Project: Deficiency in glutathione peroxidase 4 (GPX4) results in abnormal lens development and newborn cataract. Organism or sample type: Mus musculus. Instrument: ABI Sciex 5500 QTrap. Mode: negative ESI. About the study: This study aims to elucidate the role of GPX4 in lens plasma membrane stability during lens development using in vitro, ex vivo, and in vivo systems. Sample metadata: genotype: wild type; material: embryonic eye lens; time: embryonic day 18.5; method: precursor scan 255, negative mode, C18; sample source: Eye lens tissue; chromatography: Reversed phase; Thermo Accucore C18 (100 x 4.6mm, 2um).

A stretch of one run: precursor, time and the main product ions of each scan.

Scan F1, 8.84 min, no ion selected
358.88 999
340.22 710
443.00 433
378.83 289
425.21 265
434.00 253
779.20 229
717.43 217
418.64 205
519.13 205
501.75 180
633.14 144
302.82 120
319.86 120
453.00 108
745.00 108
314.50 96
382.75 96
731.40 72
322.45 60
386.85 60
548.64 60
805.64 60
403.50 48

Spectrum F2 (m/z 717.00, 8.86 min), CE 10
716.86 999
656.94 480
572.88 394
532.94 376
576.92 359
492.98 324
510.92 320
616.88 307
368.99 303
676.89 298
427.02 294
528.91 290
490.88 281
696.88 268
472.91 264
446.99 246
596.91 242
465.04 234
450.99 221
466.94 221
504.90 216
372.94 212
430.88 212
636.93 212
536.90 208
502.94 203
408.97 199
448.90 199

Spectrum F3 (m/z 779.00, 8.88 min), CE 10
594.86 999
778.83 819
758.87 786
255.25 763
481.17 561
598.91 471
574.92 438
634.88 427
454.90 404
398.95 382
614.93 382
718.90 382
340.99 370
415.05 370
426.96 359
698.86 359
483.00 348
612.90 348
528.90 337
448.97 326
638.88 314
554.86 303
534.91 292
430.99 281
510.93 281
570.95 281
450.96 270
519.03 270

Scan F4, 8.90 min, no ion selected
340.74 999
779.05 885
359.00 685
305.00 599
389.00 514
378.29 342
427.12 342
452.00 342
807.71 342
313.18 285
367.57 285
384.80 285
420.43 285
570.50 228
334.64 143
473.85 143
783.00 114

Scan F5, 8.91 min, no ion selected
486.88 999
778.82 999
340.74 599
319.89 533
720.50 466
385.38 355
301.31 311
359.35 311
463.31 311
444.60 266
364.43 222
399.25 200
577.75 178
762.00 178
745.60 155
314.29 67
353.29 67
427.29 67

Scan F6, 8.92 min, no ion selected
804.86 999
338.92 767
776.75 581
301.40 558
463.75 465
359.19 395
750.50 372
609.00 349
321.40 279
430.00 279
512.40 279
546.60 279
335.36 232
447.18 232
479.18 232
408.00 209
627.25 186
313.33 163
392.60 139
781.60 139
491.67 116
576.50 93
894.80 93

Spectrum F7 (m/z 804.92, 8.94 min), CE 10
281.21 999
744.39 878
804.88 840
560.90 625
520.96 551
580.92 523
704.88 523
764.84 514
506.32 486
620.85 486
744.81 448
784.83 448
576.89 430
745.46 420
492.97 401
664.88 401
724.88 355
255.42 345
600.86 345
404.96 308
640.97 308
658.95 299
255.19 290
618.94 290
480.95 280
598.94 280
786.79 280
319.06 252

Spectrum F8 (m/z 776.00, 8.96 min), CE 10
695.91 999
424.01 717
629.90 717
775.86 717
715.70 695
635.95 652
755.84 500
651.82 478
716.39 478
530.50 456
655.85 456
356.02 434
522.94 434
611.88 434
476.88 348
615.85 326
369.02 261
446.88 261
487.05 261
571.90 261
575.90 261
591.94 261
274.97 239
531.92 239
427.92 217
502.08 217
523.93 217
549.82 217

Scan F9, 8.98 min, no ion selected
407.17 999
359.11 859
383.00 619
303.00 360
718.00 360
793.86 300
687.88 280
777.54 280
340.00 200
436.00 200
448.43 200
424.00 160
805.88 120
506.50 80

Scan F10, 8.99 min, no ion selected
345.94 999
778.87 999
448.36 588
563.18 588
790.89 558
323.73 529
508.33 411
319.07 294
314.42 264
486.46 264
404.20 235
358.71 176
377.40 176
396.00 118
427.50 118
453.00 118
806.80 118
418.71 88
493.71 88

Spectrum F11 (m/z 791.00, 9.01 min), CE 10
790.88 999
570.94 719
630.90 599
730.90 579
546.96 559
770.89 539
526.92 470
385.02 450
544.89 440
522.97 430
586.95 420
646.93 420
710.87 410
626.85 400
446.91 390
566.96 390
348.95 360
670.95 350
604.88 340
422.94 320
666.91 310
750.85 310
366.99 300
562.93 300
582.98 300
451.08 290
470.97 290
395.03 280

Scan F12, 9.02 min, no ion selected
359.17 999
340.62 813
398.50 720
320.81 697
406.75 627
387.14 604
418.79 418
472.71 418
302.09 395
745.67 395
663.25 349
774.25 349
433.14 279
807.29 279
379.18 232
779.50 232
718.33 116
442.50 93
329.29 70
374.71 70
811.71 70
531.50 46

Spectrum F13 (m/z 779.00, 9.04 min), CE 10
515.05 999
592.85 901
594.91 804
638.88 804
331.09 779
392.85 731
778.90 707
474.92 682
494.92 682
678.92 634
307.02 609
417.01 609
478.99 609
614.89 609
430.90 585
550.94 585
640.81 585
255.19 536
404.95 512
719.30 512
352.94 487
531.17 487
578.89 487
758.78 487
510.94 463
456.80 439
698.92 414
738.84 414

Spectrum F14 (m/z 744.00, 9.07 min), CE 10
479.95 999
743.93 910
579.98 820
683.88 820
663.89 716
499.95 671
643.89 656
563.85 597
723.98 581
583.89 537
543.92 492
555.96 492
307.98 432
685.98 432
723.80 418
391.95 403
519.84 388
535.88 388
397.06 358
407.95 358
461.92 358
567.95 358
623.95 358
679.84 343
354.01 328
519.95 328
360.95 313
473.00 313

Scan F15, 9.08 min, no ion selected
778.35 999
359.62 946
532.48 596
302.47 456
426.85 456
339.33 280
381.00 280
406.75 140
410.71 123
398.60 105
444.64 88
585.64 88
422.00 70
472.00 70
615.29 53

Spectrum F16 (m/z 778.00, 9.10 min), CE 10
715.24 999
255.21 493
718.38 333
777.92 220
480.25 194
573.86 176
637.97 123
778.25 115
441.90 102
513.93 100
400.14 97
697.95 97
657.92 84
460.90 81
571.96 81
363.05 79
415.89 79
453.94 79
475.99 76
545.84 73
334.15 71
383.96 71
551.85 71
569.88 68
356.02 66
435.03 66
555.92 63
593.92 63

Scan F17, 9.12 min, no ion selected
778.88 999
418.33 707
358.88 682
377.55 609
368.50 390
322.60 366
301.00 341
439.14 292
551.00 292
345.00 219
611.71 219
313.25 195
805.60 195
500.60 146
318.80 97
399.80 97
516.00 97
718.50 49

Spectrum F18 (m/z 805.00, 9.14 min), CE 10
804.95 999
580.90 790
620.93 686
458.92 671
281.27 641
684.86 581
486.91 462
320.97 432
386.97 432
255.29 418
428.94 403
468.89 403
552.89 403
644.86 403
385.89 388
660.93 388
680.86 388
640.89 343
744.96 343
449.03 328
546.91 328
443.11 283
381.94 268
472.90 268
534.98 268
624.84 268
376.88 253
452.91 253

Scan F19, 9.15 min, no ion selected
401.00 999
359.48 960
778.95 768
806.43 500
319.29 423
378.10 327
427.20 192
470.43 192
585.25 154
540.12 115

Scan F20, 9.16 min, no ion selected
359.00 999
426.30 478
399.25 348
778.92 319
805.77 261
498.00 174
322.25 159
383.15 159
338.93 145
488.00 116
718.67 116
378.24 101
680.40 101
302.71 87
703.71 43

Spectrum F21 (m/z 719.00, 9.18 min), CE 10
718.87 999
638.88 659
381.00 522
514.88 511
474.92 500
394.89 477
476.85 431
558.93 431
389.00 409
534.96 375
409.11 318
482.85 318
513.01 318
437.95 307
618.90 307
570.88 284
494.93 272
520.92 272
700.92 272
304.87 261
555.01 261
355.07 238
428.96 238
436.90 238
438.95 238
580.85 238
719.09 238
424.88 227

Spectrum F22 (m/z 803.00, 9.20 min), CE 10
762.90 999
802.88 972
556.95 837
618.89 770
578.93 756
743.00 756
642.96 675
463.25 648
782.87 648
594.90 594
576.98 554
558.90 540
464.92 500
638.88 500
678.92 500
456.86 486
598.91 472
538.96 459
622.90 459
636.84 446
550.91 419
702.96 419
516.92 405
148.00 391
370.95 391
616.85 391
423.03 378
426.94 378

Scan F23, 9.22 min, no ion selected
359.12 999
321.00 899
353.00 899
408.60 450
749.25 375
778.33 350
517.40 300
805.00 300
827.50 300
457.00 275
404.85 250
340.57 225
718.85 225
424.60 175
334.36 125
364.85 125
659.71 75
756.29 75
432.50 50

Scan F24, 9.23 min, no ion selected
359.07 999
339.09 352
779.00 318
807.08 318
382.40 250
303.18 114
404.43 114
563.25 91
398.40 79
370.36 57
376.15 57
314.20 45
386.50 45
438.00 45
554.00 45
322.50 34

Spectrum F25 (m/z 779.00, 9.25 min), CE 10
778.86 999
534.90 720
678.86 619
758.91 550
594.91 517
470.95 489
554.92 455
638.91 435
568.95 421
698.83 408
779.32 408
718.88 367
522.95 333
530.94 326
632.87 320
482.96 306
514.92 299
574.91 299
363.15 285
454.91 285
460.90 279
614.90 279
468.88 265
652.86 265
511.01 258
760.83 258
444.91 251
719.43 251

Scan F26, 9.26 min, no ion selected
376.62 999
358.88 799
401.12 685
572.35 685
319.00 657
385.50 514
446.00 428
717.00 428
581.40 342
506.43 285
533.43 285
404.75 228
779.00 228
423.40 171
472.29 171
314.50 114
806.71 86

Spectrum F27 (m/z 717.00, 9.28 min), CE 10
716.85 999
676.95 827
432.93 666
616.90 454
532.99 444
367.05 434
656.86 404
530.93 383
492.95 373
508.88 373
323.03 353
512.93 333
696.91 313
412.96 303
422.99 282
409.04 262
372.97 252
304.98 242
424.94 242
464.93 242
588.80 242
430.94 222
448.92 222
472.90 222
636.86 222
325.10 212
405.01 212
717.35 212

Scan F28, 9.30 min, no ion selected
314.75 999
340.69 680
358.60 446
364.00 425
532.00 425
779.00 383
792.00 383
427.10 340
745.12 340
382.00 213
445.18 213
351.00 191
576.75 170
336.11 149
807.78 149
324.60 128
397.50 85
595.80 85
480.71 64

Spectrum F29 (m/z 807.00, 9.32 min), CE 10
806.83 999
746.93 526
562.93 486
642.90 405
787.04 378
660.92 358
786.86 324
620.86 317
474.96 310
622.92 310
766.89 297
522.88 290
646.91 283
470.90 277
502.98 277
333.00 263
602.85 263
726.87 263
546.90 257
532.85 250
512.87 243
543.00 243
419.00 236
580.88 236
807.39 230
640.91 223
582.89 209
422.96 203

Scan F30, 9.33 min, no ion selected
778.85 999
498.56 619
314.15 523
358.71 500
652.00 500
470.82 428
717.27 428
804.90 404
362.60 357
304.60 285
418.00 285
635.25 190
404.60 143
491.40 143
382.36 119
785.64 119
556.29 71

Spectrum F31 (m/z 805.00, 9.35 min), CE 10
805.29 999
804.90 636
620.88 421
745.42 368
520.93 363
413.00 339
764.88 311
321.06 301
600.88 282
560.91 263
724.86 263
424.95 258
580.92 244
644.89 244
744.90 239
389.16 234
640.99 220
624.86 210
416.91 205
428.96 201
512.88 201
660.93 201
664.90 196
540.92 191
551.19 191
436.89 186
474.95 186
317.10 182

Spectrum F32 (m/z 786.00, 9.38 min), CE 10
785.85 999
417.13 827
765.85 792
725.87 781
585.89 746
399.97 723
621.89 643
745.86 632
437.14 597
577.84 505
641.90 505
404.99 482
579.90 448
685.85 402
705.97 402
539.94 390
501.90 379
561.89 379
601.91 379
513.95 368
413.90 344
435.95 344
623.94 333
721.90 287
473.85 276
354.99 253
427.01 253
428.90 253

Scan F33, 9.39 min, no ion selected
314.73 999
805.00 624
778.86 458
362.67 416
560.36 354
395.25 333
359.22 291
428.00 291
588.88 291
378.71 270
404.56 270
302.60 250
354.56 250
398.93 208
423.67 166
471.00 166
579.75 166
370.00 83
827.00 83
390.71 62

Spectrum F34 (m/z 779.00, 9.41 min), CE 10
778.84 999
514.91 462
738.87 431
534.91 412
494.91 406
758.89 406
594.90 400
678.89 368
614.92 325
718.90 312
414.95 269
575.01 262
464.89 244
546.92 244
566.91 237
450.94 225
459.84 225
585.25 225
376.95 219
510.90 219
527.01 212
342.96 206
255.17 200
474.91 200
544.89 200
572.94 200
460.96 194
488.90 194

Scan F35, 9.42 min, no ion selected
358.95 999
339.05 891
418.96 864
804.78 864
464.00 729
342.60 648
437.59 648
321.17 594
553.35 513
470.57 486
512.43 459
778.86 432
371.21 378
719.69 378
304.00 324
381.62 324
571.00 324
398.00 297
367.50 243
403.33 189
423.75 162
378.60 135
586.85 135
525.00 108
504.50 54

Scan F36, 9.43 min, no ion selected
778.96 999
405.00 908
423.31 848
443.00 726
767.75 696
325.00 605
531.83 605
320.89 575
805.40 545
691.31 424
358.00 363
492.00 363
362.80 303
787.15 151
338.29 91

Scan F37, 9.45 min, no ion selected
805.00 999
778.55 384
341.00 333
744.50 307
418.75 282
322.60 230
790.76 218
428.75 179
649.15 166
485.25 115
313.25 102
354.25 102
446.00 102
910.50 102
398.29 77
583.60 77
716.40 77
824.36 64
337.62 51
520.29 38

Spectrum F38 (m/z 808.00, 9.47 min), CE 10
807.91 999
621.96 640
543.93 593
433.05 562
571.95 546
503.98 531
687.85 531
667.86 500
647.89 484
471.91 468
563.93 468
699.85 453
411.00 421
787.85 406
583.84 390
683.93 375
747.87 375
808.29 375
477.84 343
313.12 328
325.15 328
418.95 328
496.96 312
523.96 312
789.99 312
323.06 297
405.98 297
492.98 297

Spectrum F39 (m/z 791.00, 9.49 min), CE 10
790.88 999
730.82 593
546.90 398
582.87 372
710.89 364
466.98 356
331.01 339
478.91 339
566.95 330
450.86 322
660.75 322
514.97 305
586.85 296
136.01 288
525.00 279
526.93 279
564.86 279
412.98 262
770.85 262
670.89 254
626.87 237
301.00 229
312.85 229
410.98 220
606.84 220
650.82 220
423.10 203
430.95 203

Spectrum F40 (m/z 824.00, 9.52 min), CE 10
823.87 999
703.97 692
559.94 679
623.92 563
783.86 551
509.90 461
723.90 461
579.87 423
333.00 410
599.86 410
511.87 371
619.90 282
416.85 269
417.25 269
426.92 269
545.85 269
743.81 269
763.79 256
351.95 230
371.95 230
477.02 230
528.05 230
663.80 230
537.90 218
546.87 218
304.92 205
475.91 205
591.88 205

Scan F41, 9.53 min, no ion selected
778.67 999
399.14 683
407.67 683
389.17 579
322.40 473
366.27 473
355.00 394
420.60 394
605.40 394
804.50 368
339.00 315
402.00 315
626.00 237
719.00 237
304.00 210
359.00 210
457.75 210
427.12 158
465.40 158
451.00 105
657.20 105
701.50 105
764.50 53

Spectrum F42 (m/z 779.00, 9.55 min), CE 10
778.88 999
738.90 774
718.87 702
594.90 558
758.84 513
618.89 468
422.96 459
554.88 459
452.94 441
486.95 414
678.88 405
719.38 396
566.94 387
534.87 360
343.00 351
361.00 342
698.86 333
331.05 315
494.94 315
614.92 315
508.92 297
574.81 297
538.89 288
638.93 288
472.99 279
514.88 279
317.00 270
440.15 270

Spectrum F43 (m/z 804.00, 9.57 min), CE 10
744.42 999
803.88 881
480.22 564
743.90 423
253.35 353
314.95 353
281.18 341
573.95 282
804.28 259
529.85 247
679.89 235
507.99 188
417.90 176
455.90 176
616.86 176
298.03 165
407.11 165
659.84 165
683.98 165
283.48 141
310.90 141
506.26 141
506.90 141
583.90 141
460.98 118
480.91 118
531.99 118
546.95 118

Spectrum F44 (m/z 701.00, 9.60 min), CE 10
620.89 999
496.91 988
640.95 874
476.94 760
516.93 726
700.85 704
600.90 670
377.03 522
450.94 443
503.11 443
350.99 431
537.12 397
680.89 397
660.89 363
433.04 329
373.27 307
384.90 307
443.10 307
505.01 307
514.87 295
580.87 295
645.29 295
472.95 284
349.08 272
361.38 272
390.94 272
396.98 272
536.90 272

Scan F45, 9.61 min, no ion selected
778.53 999
320.77 666
337.25 624
314.65 520
734.71 500
359.23 458
805.00 437
350.12 291
637.31 291
699.79 291
342.00 250
436.60 250
404.85 208
367.71 187
531.00 187
393.50 166
420.00 166
301.12 125
462.71 62
475.29 62

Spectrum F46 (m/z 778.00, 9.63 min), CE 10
777.89 999
697.85 495
381.04 349
255.26 320
549.96 310
480.26 281
637.85 233
428.00 213
534.05 204
718.51 194
340.95 175
331.04 145
503.91 126
289.10 116
353.05 116
385.95 116
438.91 116
494.20 116
513.96 116
554.00 116
757.98 116
523.97 107
597.95 107
691.85 107
310.99 97
417.03 97
424.88 97
481.91 97

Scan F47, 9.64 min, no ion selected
637.75 999
419.00 432
424.88 342
778.89 252
390.71 216
320.50 180
358.84 171
383.00 162
804.17 153
751.00 135
533.00 108
432.82 90
438.17 90
514.43 90
718.43 90
399.29 81
470.00 72
367.67 45
371.00 45
455.85 45

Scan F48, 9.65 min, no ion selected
778.10 999
637.58 746
302.72 577
733.00 422
322.91 253
578.00 239
652.00 225
314.33 197
703.12 197
396.13 183
806.83 183
408.00 169
358.62 155
718.15 141
401.25 113
592.11 98
362.56 84
378.36 70
418.50 56
528.50 56
429.50 42

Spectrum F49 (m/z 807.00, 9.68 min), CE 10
806.86 999
602.91 820
420.95 708
582.93 634
746.88 552
786.90 537
579.01 485
666.90 485
622.88 462
686.88 462
522.93 418
562.88 418
375.00 410
642.83 410
542.87 395
726.94 395
766.83 380
311.05 365
398.95 365
482.90 365
660.96 365
416.92 358
426.94 358
516.89 336
470.94 328
604.93 313
419.10 298
463.00 298

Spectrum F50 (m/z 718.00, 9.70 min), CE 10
717.93 999
637.97 370
401.04 355
586.86 326
491.94 311
253.28 303
441.90 303
463.24 303
327.95 237
339.93 237
304.10 222
453.94 222
433.90 215
313.06 207
357.10 200
380.94 185
363.00 178
573.86 178
657.86 170
389.24 163
487.82 155
699.85 155
345.98 148
677.90 148
571.98 141
718.33 141
255.17 133
330.00 133

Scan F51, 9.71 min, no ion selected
637.92 999
778.85 806
358.90 741
406.08 709
321.21 677
342.00 644
775.18 644
651.82 516
685.00 483
503.67 451
324.60 387
415.00 387
456.43 322
631.00 290
409.00 258
362.88 193
716.40 193
418.50 161
398.50 129
700.50 129
565.71 97
804.50 64
